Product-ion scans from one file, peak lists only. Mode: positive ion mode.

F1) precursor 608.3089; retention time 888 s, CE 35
**> 33 %** 575.6156 / 575.9497 / 576.2836 / 597.5572 / 597.8078 / 598.0582
**8–33 %** 551.7664 / 552.0174 / 552.2686 / 561.2800 / 561.6147 / 576.6172 / 580.2880 / 590.8092 / 593.0548 / 593.3050 / 593.5555 / 598.3087

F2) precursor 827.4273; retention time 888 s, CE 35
**> 33 %** 811.4295 / 811.6791 / 811.9283 / 812.1780
**8–33 %** 645.8498 / 759.3915 / 759.8927 / 766.9118 / 767.4108 / 791.9140 / 806.9272 / 807.1764 / 807.4263 / 807.6760 / 807.9262 / 809.9196 / 812.4279
**≤ 8 %** 792.4136

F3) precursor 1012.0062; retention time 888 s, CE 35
**> 33 %** 889.9706 / 890.4719 / 890.9735 / 946.4583 / 946.9594 / 947.4618
**8–33 %** 475.3225 / 585.2502 / 824.4235 / 825.9233 / 838.8946 / 839.3960 / 865.5130 / 881.4656 / 937.4530 / 937.9540 / 955.4637 / 993.9954

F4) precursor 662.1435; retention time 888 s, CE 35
**> 33 %** 595.2856 / 638.8018 / 639.3026 / 645.7426 / 645.9426 / 646.1425 / 646.3429 / 649.5438 / 649.7441
**8–33 %** 563.2863 / 595.7870 / 606.8026 / 629.9918 / 639.8038 / 642.5395 / 646.5427 / 649.3434 / 649.9444

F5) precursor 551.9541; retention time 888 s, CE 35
**> 33 %** 332.6635 / 353.1820 / 397.1919 / 490.2170 / 490.7182 / 538.2864 / 538.4529 / 538.6199 / 538.7873
**8–33 %** 197.1286 / 491.2186 / 505.6065 / 508.7641 / 511.7669 / 511.9332 / 535.4496 / 535.6164 / 535.7833

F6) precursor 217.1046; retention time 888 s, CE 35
**> 33 %** 176.9718
**8–33 %** 194.9826 / 199.9878 / 208.0140
**≤ 8 %** 80.9478 / 133.1009 / 147.1166 / 155.0702 / 158.9612 / 161.1323 / 175.0753 / 175.1480 / 189.0910 / 190.0035 / 198.1124 / 199.0965 / 199.1478

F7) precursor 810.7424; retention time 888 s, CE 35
**> 33 %** 790.4037 / 790.7358 / 791.0687 / 791.4018 / 796.7408
**8–33 %** 394.1462 / 617.7919 / 706.3878 / 735.3528 / 735.6867 / 736.0206 / 773.0474 / 773.3814 / 773.7156 / 787.4090 / 791.7350 / 796.4069 / 797.0747

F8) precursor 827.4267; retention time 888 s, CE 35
**> 33 %** 811.4292 / 811.6791 / 811.9275 / 812.1780
**8–33 %** 681.3683 / 723.8724 / 745.8895 / 761.6587 / 777.4076 / 777.6582 / 777.9087 / 778.1588 / 802.4314 / 802.9302 / 807.1753 / 807.4249 / 807.6749 / 812.4260

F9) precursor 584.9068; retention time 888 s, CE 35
**> 33 %** 324.6657 / 391.8608 / 392.1954 / 538.7613 / 548.3055 / 548.6399 / 548.9736 / 551.7695 / 554.3096 / 554.6425 / 559.0979 / 559.2987 / 559.4993 / 570.8995 / 577.9023
**8–33 %** 482.2196 / 571.1005 / 578.1026

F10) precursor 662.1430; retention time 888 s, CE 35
**> 33 %** 603.2827 / 622.1274 / 622.3276 / 622.5279 / 622.7281 / 627.8255 / 649.3434 / 649.5439 / 649.7443 / 649.9442
**8–33 %** 559.7665 / 560.2681 / 571.2817 / 603.7839 / 606.3126 / 606.6465 / 628.3276 / 650.1451

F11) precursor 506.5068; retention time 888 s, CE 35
**> 33 %** 369.8850 / 406.8955 / 407.2297 / 412.8992 / 433.2607 / 436.9124 / 437.2468 / 480.2583 / 488.7766 / 489.2782 / 497.7830 / 498.2842
**8–33 %** 370.2193 / 394.1678 / 433.7623 / 475.3237 / 480.9267 / 497.5013

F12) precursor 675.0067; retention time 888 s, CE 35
**> 33 %** 631.3085 / 631.6424 / 631.9764
**8–33 %** 226.1181 / 475.3235 / 554.3240 / 593.6498 / 593.9842 / 625.3047 / 625.6388 / 625.9730 / 632.3113 / 637.3115 / 637.6458 / 637.9796 / 662.9994 / 663.3335 / 663.6667

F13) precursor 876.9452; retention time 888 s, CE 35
**> 33 %** 675.3017 / 737.8986 / 762.3335 / 802.4197 / 802.9212
**8–33 %** 380.1929 / 621.3353 / 676.3046 / 738.3999 / 750.3779 / 763.3364 / 793.4147 / 793.9147 / 803.4226 / 820.4034 / 820.9045 / 859.4281 / 859.9289

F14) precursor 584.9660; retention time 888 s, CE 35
**> 33 %** 261.0904 / 535.2823 / 535.6165 / 539.7980 / 540.2994
**8–33 %** 279.1010 / 316.1139 / 447.1543 / 465.1649 / 492.2683 / 492.6025 / 496.2820 / 496.7835 / 529.2790 / 529.6132 / 530.7929 / 535.9508 / 540.8007

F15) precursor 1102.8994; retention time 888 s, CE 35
**> 33 %** 1081.5692 / 1081.9023 / 1082.2351 / 1082.5680
**8–33 %** 1075.5653 / 1075.8979 / 1076.2311 / 1076.5645 / 1076.8972 / 1082.9015
**≤ 8 %** 1015.2088 / 1015.5425 / 1036.2074 / 1036.5403 / 1036.8759 / 1037.2096 / 1070.2247 / 1070.5574

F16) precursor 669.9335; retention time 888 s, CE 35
**> 33 %** 595.2852 / 638.8010 / 649.9291 / 650.1291 / 653.3300 / 653.5311 / 653.7309 / 653.9320 / 656.9320 / 657.1328 / 657.3335 / 657.5339
**8–33 %** 639.3014 / 650.3293 / 652.6588 / 652.9924 / 654.1318 / 659.3256

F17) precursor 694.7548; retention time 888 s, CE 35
**> 33 %** 677.9456 / 678.1463 / 683.7473 / 683.9477 / 684.1477 / 684.3483
**8–33 %** 662.3434 / 677.7455 / 678.3472 / 678.5471 / 680.1453 / 680.3452 / 680.5463 / 680.7469 / 680.9464 / 684.5481 / 684.7470
**≤ 8 %** 674.3438

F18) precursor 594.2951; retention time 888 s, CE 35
**> 33 %** 544.9198 / 545.2536 / 545.5877
**8–33 %** 357.7161 / 371.7139 / 545.9221
**≤ 8 %** 358.2178 / 362.7081 / 372.2156 / 456.7483 / 480.2096 / 488.2298 / 488.5642 / 488.8970 / 546.2571 / 577.2741 / 577.7747

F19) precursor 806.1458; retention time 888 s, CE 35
**> 33 %** 733.3729 / 733.6228 / 733.8727 / 734.1227
**8–33 %** 734.3732
**≤ 8 %** 692.8576 / 693.1089 / 729.1158 / 729.3668 / 729.6177 / 734.6236

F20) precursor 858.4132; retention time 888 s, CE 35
**> 33 %** 829.6559 / 829.9060 / 836.1565 / 836.4061 / 836.6561 / 836.9045 / 840.1568 / 840.4050 / 840.6546 / 840.9039 / 842.4099 / 842.6628 / 842.9142 / 843.1638 / 843.4124 / 843.6600 / 843.9084 / 844.1588

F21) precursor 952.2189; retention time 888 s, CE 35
**> 33 %** 763.3962 / 766.1571 / 766.4072 / 766.6572 / 766.9089 / 807.1705 / 879.9444 / 910.9927 / 911.4920 / 911.9949 / 939.5004 / 940.0054
**8–33 %** 607.9978 / 767.1580 / 811.0974 / 811.4320 / 879.6958 / 880.4437

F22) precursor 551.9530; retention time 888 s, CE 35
**> 33 %** 201.0869
**8–33 %** 173.0919 / 297.1445 / 314.1704 / 361.6662 / 373.8484 / 454.6979 / 518.7740 / 518.9415 / 519.1084 / 527.7676 / 535.2892 / 535.4506 / 537.2802 / 537.4447 / 541.4535 / 541.6214 / 541.7897

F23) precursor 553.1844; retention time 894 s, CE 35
**> 33 %** 275.0473 / 279.0810 / 323.1071 / 407.1259 / 451.1521 / 455.1857 / 553.1836
**8–33 %** 235.0548 / 239.0862 / 249.0317 / 319.0734 / 363.0996 / 367.1334 / 385.1803 / 411.1599 / 429.1702 / 456.1890 / 495.1780

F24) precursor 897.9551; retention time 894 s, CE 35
**> 33 %** 733.3933 / 733.8947 / 844.4196 / 845.4226
**8–33 %** 440.1769 / 721.8855 / 734.3958 / 747.3675 / 765.3885 / 768.9118 / 769.4131 / 778.9067 / 783.3997 / 784.4029 / 807.4178 / 807.9188
**≤ 8 %** 779.4081 / 879.9441

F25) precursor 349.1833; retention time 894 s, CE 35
**> 33 %** 325.8707 / 349.1829
**8–33 %** 175.0333 / 291.1199 / 302.9146 / 305.1564 / 321.0228 / 331.1527
**≤ 8 %** 280.8897 / 281.9043 / 288.9212 / 290.9800 / 298.9355 / 302.8890 / 320.9254 / 326.8777 / 331.1138 / 331.1892

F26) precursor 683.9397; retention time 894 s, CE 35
**> 33 %** 671.1403 / 671.3401 / 671.5406 / 671.7408
**8–33 %** 595.2849 / 606.8019 / 638.8010 / 639.3025 / 663.3439 / 664.3387 / 667.7380 / 667.9387 / 668.1387 / 668.3390 / 670.3338 / 671.9415 / 676.3373 / 676.6714

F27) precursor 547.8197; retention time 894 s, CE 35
**> 33 %** 173.1280 / 497.7901 / 498.0402 / 530.5292
**8–33 %** 201.1229 / 264.2681 / 308.2943 / 404.2393 / 460.7801 / 498.2914 / 526.0608 / 526.3119 / 529.5173
**≤ 8 %** 404.7403 / 498.5428 / 521.8092 / 526.5627 / 539.3123

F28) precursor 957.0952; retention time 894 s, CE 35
**> 33 %** 875.3744 / 876.3769
**8–33 %** 677.8120 / 678.3149 / 857.3618 / 884.0604 / 884.3992 / 889.7300 / 890.0654 / 890.3977 / 941.4137 / 941.9160 / 945.0890 / 945.4213
**≤ 8 %** 673.2794 / 819.3794 / 877.3788 / 883.9013

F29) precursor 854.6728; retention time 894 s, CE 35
**> 33 %** 834.4215 / 834.6711 / 834.9213 / 838.6735 / 838.9235 / 839.1735 / 839.4237
**8–33 %** 804.9041 / 829.9184 / 830.1681 / 830.4180 / 831.1712 / 831.4216 / 831.6720 / 832.6630 / 834.1715 / 835.1713 / 839.6738

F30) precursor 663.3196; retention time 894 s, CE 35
**> 33 %** 445.1922 / 514.2137 / 532.2241 / 627.2974
**8–33 %** 320.1810 / 344.1447 / 417.1973 / 427.1815 / 446.1957 / 496.2029 / 515.2164 / 645.3075
**≤ 8 %** 316.1495 / 399.1862 / 433.2653 / 533.2273 / 609.2869 / 628.3008

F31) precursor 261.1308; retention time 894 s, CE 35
**> 33 %** 237.9082 / 242.1387
**8–33 %** 88.0394 / 155.1065 / 196.1332 / 214.1437 / 219.8977 / 224.1280 / 243.1007 / 243.1408 / 243.2105 / 255.9190
**≤ 8 %** 109.1011 / 116.0341 / 219.9902 / 233.1648 / 238.0006 / 244.0968

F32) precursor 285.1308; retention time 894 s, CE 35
**> 33 %** 223.1304 / 239.1488 / 267.1202
**8–33 %** 130.0651 / 133.0859 / 225.1099 / 239.1751 / 240.1518 / 243.1077 / 243.9664 / 261.9769
**≤ 8 %** 89.0598 / 134.0892 / 178.1153 / 266.1253 / 267.1433 / 267.2101 / 268.1229

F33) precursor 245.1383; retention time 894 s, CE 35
**> 33 %** 245.1383
**8–33 %** 209.1648 / 227.1278 / 227.1753
**≤ 8 %** 84.0809 / 100.1122 / 117.1387 / 147.1169 / 156.1019 / 161.1324 / 198.1852 / 199.1890 / 210.1489 / 210.1680 / 217.0967 / 222.9914 / 228.1215 / 241.0020

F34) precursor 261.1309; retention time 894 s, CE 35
**> 33 %** 219.8975 / 237.9081 / 243.1007
**8–33 %** 217.1044 / 255.9187
**≤ 8 %** 106.0645 / 238.9100 / 238.9454 / 242.1041 / 243.2105 / 261.1306

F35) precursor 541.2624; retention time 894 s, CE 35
**> 33 %** 277.0957 / 497.2266 / 531.7778 / 532.2788
**8–33 %** 233.0700 / 303.1120 / 321.1218 / 347.1383 / 365.1486 / 391.1635 / 409.1749 / 453.2009 / 472.3575 / 475.2372 / 475.7372 / 498.2308 / 527.2873 / 532.7813

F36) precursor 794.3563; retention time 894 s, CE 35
**> 33 %** 483.2080 / 611.2664 / 629.2769
**8–33 %** 276.1341 / 294.1447 / 370.1244 / 388.1349 / 418.2083 / 446.2030 / 455.2131 / 501.2182 / 563.2819 / 564.2845 / 630.2799 / 639.2978 / 640.3012 / 776.3456 / 777.3317

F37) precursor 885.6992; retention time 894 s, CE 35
**> 33 %** 872.1926 / 872.4424 / 872.6918 / 872.9416
**8–33 %** 845.1870 / 845.4372 / 845.6874 / 845.9378 / 851.4369 / 861.9400 / 864.6898 / 864.9398 / 865.1907 / 865.4411 / 867.9398 / 868.1905 / 868.4407 / 873.1917

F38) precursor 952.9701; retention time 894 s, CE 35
**> 33 %** 763.3972 / 763.8981 / 766.1566 / 766.4073 / 766.6577 / 766.9085 / 767.1584 / 807.1712 / 811.0986 / 811.4336 / 879.9451 / 880.1959 / 910.9914 / 911.4916 / 911.9941 / 939.5027 / 940.0039 / 940.5041

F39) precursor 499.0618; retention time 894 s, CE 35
**> 33 %** 324.6648 / 391.8601 / 482.2189 / 482.7201
**8–33 %** 325.1660 / 392.1942 / 404.8954 / 430.9129 / 439.9098 / 440.2450 / 466.2567 / 472.2609 / 483.2198 / 490.2766
**≤ 8 %** 310.1628 / 366.7049 / 483.7213 / 484.8536

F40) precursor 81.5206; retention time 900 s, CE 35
**> 33 %** 56.9648 / 79.0179

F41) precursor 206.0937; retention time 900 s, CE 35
**> 33 %** 184.0281 / 206.0937
**8–33 %** 166.0175 / 197.0884
**≤ 8 %** 70.0652 / 100.1121 / 101.0597 / 111.0441 / 151.0754 / 160.0809 / 177.9669 / 182.1539 / 185.0122 / 185.0316 / 188.0706 / 192.0963 / 202.0387 / 203.0227

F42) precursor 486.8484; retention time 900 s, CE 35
**> 33 %** 199.1805 / 227.1754 / 478.2470 / 478.4476
**8–33 %** 200.1841 / 412.1977 / 476.2267 / 478.8486 / 480.2199
**≤ 8 %** 397.8611 / 471.7430 / 472.8491 / 473.0494 / 475.0458 / 475.2451 / 479.0489

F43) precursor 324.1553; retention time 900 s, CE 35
**> 33 %** 224.0665
**≤ 8 %** 225.0702 / 264.1593

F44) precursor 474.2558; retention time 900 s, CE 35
**> 33 %** 187.1077 / 215.1026 / 263.1389 / 429.2690 / 465.2502
**8–33 %** 260.1967 / 302.1345 / 335.1165 / 353.1266 / 371.1563 / 375.2237 / 408.7082 / 442.1929 / 451.2532 / 456.2449 / 456.7458 / 460.2034 / 465.7515

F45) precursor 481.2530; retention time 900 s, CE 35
**> 33 %** 401.2029
**8–33 %** 344.1807 / 402.2061 / 414.2345 / 472.2474
**≤ 8 %** 173.0557 / 270.1084 / 283.1401 / 301.1506 / 383.1923 / 396.2241 / 415.2375 / 415.7054 / 416.2074 / 458.2500 / 458.7517 / 463.2414 / 472.7489

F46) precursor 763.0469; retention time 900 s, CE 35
**> 33 %** 263.1367 / 527.7391 / 577.2735 / 577.7748 / 655.3875
**8–33 %** 421.6995 / 480.2072 / 528.2407 / 578.2765 / 617.3321 / 617.8330 / 634.2971 / 656.3905 / 705.3345 / 714.0229 / 714.3576 / 731.8405 / 732.3413

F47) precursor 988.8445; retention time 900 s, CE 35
**> 33 %** 967.5131 / 967.8463 / 968.1797 / 968.5132
**8–33 %** 783.3994 / 847.3975 / 870.4314 / 895.4630 / 895.9646 / 934.4292 / 959.5108 / 960.0122 / 960.5133 / 961.5095 / 961.8423 / 962.1756 / 962.5095 / 968.8467

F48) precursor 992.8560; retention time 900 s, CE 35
**> 33 %** 822.4097 / 822.9115 / 823.4119 / 850.4414 / 850.7754 / 851.1093 / 851.4432 / 887.1249 / 887.4561 / 887.7891 / 888.1223 / 924.8368 / 926.4851 / 926.8174
**8–33 %** 924.5023 / 925.1702 / 926.1506 / 970.5057

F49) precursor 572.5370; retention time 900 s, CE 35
**> 33 %** 544.9193 / 545.2533 / 545.5873
**8–33 %** 488.2293 / 545.9215
**≤ 8 %** 314.1994 / 314.7002 / 328.1969 / 328.6983 / 413.2319 / 413.7330 / 461.7587 / 480.2079 / 488.5638 / 488.8977 / 542.3037 / 546.2558

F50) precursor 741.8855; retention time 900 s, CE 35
**> 33 %** 424.2024 / 637.2605 / 672.0346 / 706.7146 / 707.0490 / 721.6340 / 721.8843 / 725.8861 / 726.1363 / 726.3867 / 726.6374
**8–33 %** 671.7003 / 677.7038 / 678.0384 / 700.7111 / 701.0452 / 707.3830 / 721.3835

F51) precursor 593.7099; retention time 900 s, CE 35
**> 33 %** 451.1967 / 550.0481 / 550.2987 / 571.3204 / 571.5710 / 571.8217 / 578.3190 / 578.5697 / 578.8205
**8–33 %** 319.1340 / 550.5494 / 572.0720 / 573.8164 / 574.0654 / 574.3160 / 577.5086 / 579.0711 / 580.2391

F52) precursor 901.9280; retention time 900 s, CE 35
**> 33 %** 816.8744 / 817.3754
**8–33 %** 731.8394 / 732.3403 / 770.8608 / 771.3625 / 817.8766
**≤ 8 %** 480.2063 / 579.2742 / 685.8080 / 686.3096 / 732.8424 / 749.3810 / 756.8631 / 771.8633 / 807.8692 / 808.3703 / 842.3927

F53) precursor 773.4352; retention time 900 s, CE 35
**> 33 %** 659.3609 / 659.8624 / 764.4295
**8–33 %** 229.1546 / 316.1866 / 490.2768 / 557.3652 / 597.3292 / 606.8398 / 615.8449 / 619.3191 / 650.3553 / 660.3636 / 686.4078 / 707.8875 / 708.3892 / 732.4032 / 764.9294

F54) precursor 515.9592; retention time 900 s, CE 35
**> 33 %** 229.1546 / 466.2572 / 472.2607 / 500.9580
**8–33 %** 269.1494 / 352.7079 / 366.7054 / 384.1762 / 422.2209 / 462.9290 / 463.2632 / 466.9248 / 472.9290 / 490.2767 / 501.2926 / 503.9519 / 504.2832 / 504.6160

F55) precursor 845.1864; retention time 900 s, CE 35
**> 33 %** 829.1888 / 829.4385 / 829.6875 / 829.9371
**8–33 %** 681.3685 / 745.8896 / 779.4184 / 795.1678 / 795.4179 / 795.6680 / 795.9182 / 802.4316 / 802.9328 / 824.9311 / 825.1841 / 825.4330 / 830.1870 / 830.4372

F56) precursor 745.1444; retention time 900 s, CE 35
**> 33 %** 647.0058 / 647.3400 / 647.6737 / 666.3473
**8–33 %** 428.2502 / 455.7532 / 491.2712 / 519.7823 / 611.3140 / 648.0075 / 666.0129 / 666.6807 / 667.0143 / 689.6916 / 690.0263 / 695.1141 / 695.3663 / 695.6175

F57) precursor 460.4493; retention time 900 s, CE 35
**> 33 %** 157.0607 / 175.0713 / 203.0663 / 204.0978 / 309.1556 / 349.1509 / 420.0317 / 420.2318
**8–33 %** 147.0765 / 295.1037 / 332.1091 / 412.1843 / 419.8312 / 432.9076 / 439.0407 / 448.1678 / 449.8451 / 453.4479

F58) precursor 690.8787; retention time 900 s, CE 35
**> 33 %** 629.3505 / 629.8518
**8–33 %** 536.2995 / 579.8171 / 580.3179 / 630.3537
**≤ 8 %** 478.2491 / 536.8019 / 545.3056 / 588.8214 / 589.3229 / 598.8361 / 634.3524 / 634.8542 / 638.3546 / 638.8566 / 681.8711 / 682.3744

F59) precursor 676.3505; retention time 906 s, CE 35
**> 33 %** 595.2855 / 636.3354 / 636.5355 / 636.7360 / 636.9361 / 638.8014 / 639.3026 / 663.5516 / 663.7519 / 663.9521 / 664.1522 / 664.3522
**8–33 %** 563.2863 / 595.7867 / 606.8025 / 629.9908 / 630.3282 / 663.3454

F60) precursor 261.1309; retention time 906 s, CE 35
**> 33 %** 237.9083 / 255.9187
**8–33 %** 231.0610 / 243.1008 / 243.2104
**≤ 8 %** 106.0650 / 216.1415 / 217.1042 / 219.8979 / 228.1595 / 238.9113 / 238.9458 / 243.1373 / 243.1739 / 256.9214 / 256.9561 / 261.1308

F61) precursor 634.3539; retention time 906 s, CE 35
**> 33 %** 542.2930 / 542.7939
**8–33 %** 543.2952
**≤ 8 %** 459.2668 / 466.3020 / 476.7452 / 533.7809 / 558.3355 / 568.8060 / 569.3031 / 611.8435

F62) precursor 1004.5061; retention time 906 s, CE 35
**> 33 %** 691.2973 / 921.9841 / 922.4856 / 972.5079 / 973.0091 / 973.5095
**8–33 %** 619.3204 / 627.2988 / 692.3002 / 732.4045 / 778.3294 / 857.4626 / 857.9642 / 860.4634 / 922.9868 / 963.5033 / 964.0037 / 989.5057

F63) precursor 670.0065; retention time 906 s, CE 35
**> 33 %** 277.0854 / 481.1600 / 615.8456 / 616.3471 / 648.6739 / 649.0083 / 659.3616 / 659.8629
**8–33 %** 295.0960 / 445.1387 / 463.1494 / 559.3036 / 614.9914 / 615.3259 / 649.3425 / 650.3554 / 650.8570 / 660.3642

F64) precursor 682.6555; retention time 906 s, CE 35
**> 33 %** 627.6398 / 627.9742 / 661.3221 / 661.6564 / 661.9906
**8–33 %** 490.2768 / 628.3081 / 633.6462 / 633.9786 / 655.3184 / 655.6529 / 655.9857 / 660.6506 / 660.9848 / 662.3240 / 670.9816 / 672.6514 / 672.9854

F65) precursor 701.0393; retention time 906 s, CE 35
**> 33 %** 579.6472 / 579.9815 / 628.6701 / 629.0045 / 629.3385 / 671.3562 / 671.6903 / 672.0246
**8–33 %** 276.1342 / 347.1711 / 365.1820 / 547.2503 / 555.9678 / 556.3030 / 580.3158 / 612.8375 / 629.6735 / 672.3584

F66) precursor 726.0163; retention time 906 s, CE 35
**> 33 %** 708.6635 / 708.9972 / 714.3379 / 714.6718 / 715.0051
**8–33 %** 276.1012 / 277.0852 / 294.1117 / 441.1799 / 542.2275 / 664.9967 / 665.3311 / 707.3486 / 708.3364 / 709.3295 / 712.3318 / 714.0081 / 715.3378

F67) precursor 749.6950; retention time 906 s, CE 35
**> 33 %** 294.1119 / 441.1800 / 542.2278 / 738.0174 / 738.3502 / 738.6838
**8–33 %** 276.1013 / 277.0854 / 406.1431 / 543.2308 / 646.3240 / 695.0125 / 703.8546 / 704.3548 / 712.3331 / 728.6955 / 737.6877 / 739.0172

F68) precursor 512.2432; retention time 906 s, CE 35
**> 33 %** 490.2769 / 491.9901 / 496.2436 / 496.4942 / 496.7448 / 504.9909
**8–33 %** 310.1632 / 352.7077 / 470.9821 / 476.5511 / 476.8849 / 491.7407 / 492.2398 / 496.9953 / 503.2376 / 503.4866 / 503.7360 / 504.7402

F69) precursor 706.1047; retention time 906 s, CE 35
**> 33 %** 689.8544 / 690.1046 / 690.3560 / 690.6063
**8–33 %** 481.7160 / 482.2172 / 516.2727 / 580.7933 / 585.3161 / 585.6502 / 591.3194 / 620.3302 / 620.6642 / 685.6024 / 685.8514 / 688.2895 / 690.7101 / 690.8559

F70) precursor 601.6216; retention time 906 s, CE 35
**> 33 %** 544.9197 / 545.2533 / 545.5872
**8–33 %** 545.9214
**≤ 8 %** 577.2739 / 577.7757

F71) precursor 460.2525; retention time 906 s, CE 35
**> 33 %** 157.0607 / 203.0661 / 427.8358 / 439.0396 / 442.8437 / 453.2460 / 453.4456
**8–33 %** 223.0155 / 232.1414 / 254.0992 / 263.8282 / 329.1501 / 349.1512 / 427.4334 / 438.8405 / 439.2411 / 442.4448 / 449.8431

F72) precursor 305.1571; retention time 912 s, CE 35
**> 33 %** 247.0960 / 276.8963 / 281.8728
**8–33 %** 145.0639 / 163.0743 / 280.8673 / 282.8718 / 287.1263 / 305.1568
**≤ 8 %** 175.0331 / 182.1164 / 236.9070 / 258.8863 / 261.1308 / 263.8644 / 277.8954 / 281.9033 / 287.2362

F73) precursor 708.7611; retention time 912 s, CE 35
**> 33 %** 692.1536 / 692.3538 / 692.5539 / 697.9553 / 698.1550 / 698.3547 / 698.5546
**8–33 %** 676.5509 / 676.7514 / 691.9533 / 692.7543 / 692.9549 / 694.5532 / 694.7535 / 694.9532 / 698.7545 / 698.9548
**≤ 8 %** 685.3551

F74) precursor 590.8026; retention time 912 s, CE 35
**> 33 %** 576.9621 / 577.1293 / 577.2967 / 581.7965 / 581.9637 / 582.1306 / 582.2975
**8–33 %** 201.0871 / 563.9598 / 564.1278 / 576.7956 / 577.4640 / 578.7950 / 578.9626 / 579.1294 / 579.2961 / 579.4636 / 582.4647
